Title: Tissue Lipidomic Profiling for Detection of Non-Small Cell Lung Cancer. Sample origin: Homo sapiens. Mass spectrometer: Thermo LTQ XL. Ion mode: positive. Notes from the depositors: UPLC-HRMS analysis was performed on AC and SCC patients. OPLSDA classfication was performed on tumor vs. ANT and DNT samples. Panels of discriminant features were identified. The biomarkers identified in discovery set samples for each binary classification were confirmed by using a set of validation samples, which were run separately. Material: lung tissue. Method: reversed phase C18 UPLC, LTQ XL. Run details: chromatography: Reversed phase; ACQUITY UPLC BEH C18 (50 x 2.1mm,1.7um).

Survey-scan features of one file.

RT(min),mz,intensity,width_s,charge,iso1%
7.46,816.4432,4.5e4,10,-,-
7.46,817.8102,4.5e4,13,-,-
7.46,660.9213,4.4e4,10,-,-
7.46,838.8893,4.4e4,8,-,-
7.46,749.5782,4.4e4,10,-,-
7.46,661.6976,4.4e4,10,-,-
7.46,818.8785,4.3e4,8,-,-
7.46,750.5155,4.3e4,10,-,-
7.46,783.6870,4.0e4,17,-,-
7.46,781.4764,3.9e4,14,-,-
7.46,687.1933,3.8e4,14,1,43
7.46,688.1037,3.8e4,14,-,-
7.46,686.3703,3.7e4,8,-,-
7.46,681.6222,3.7e4,8,-,-
7.46,905.2559,3.6e4,8,-,-
7.46,726.6242,3.6e4,8,-,-
7.46,723.9496,3.6e4,8,-,-
7.46,687.2799,3.5e4,13,-,-
7.46,908.9971,3.5e4,8,-,-
7.46,684.0658,3.4e4,8,-,-
7.46,784.6893,3.4e4,13,-,-
7.46,844.3757,3.2e4,13,-,-
7.46,814.3171,3.2e4,10,-,-
7.46,775.0397,3.1e4,13,-,-
7.46,662.5278,3.1e4,10,1,46
7.46,704.5252,3.1e4,20,-,-
7.46,750.7790,3.1e4,10,-,-
7.46,195.7718,3.1e4,10,-,-
7.46,641.5748,3.0e4,13,-,-
7.46,817.5090,3.0e4,10,-,-
7.46,753.6040,2.9e4,10,-,-
7.46,732.4030,2.9e4,12,-,-
7.46,703.4940,2.8e4,20,-,-
7.46,847.5040,2.8e4,9,-,-
7.46,702.6431,2.8e4,8,-,-
7.46,763.3690,2.7e4,8,-,-
7.46,726.5847,2.6e4,12,-,-
7.46,764.4356,2.6e4,8,-,-
7.46,907.6915,2.6e4,12,-,-
7.46,681.6600,2.6e4,12,-,-
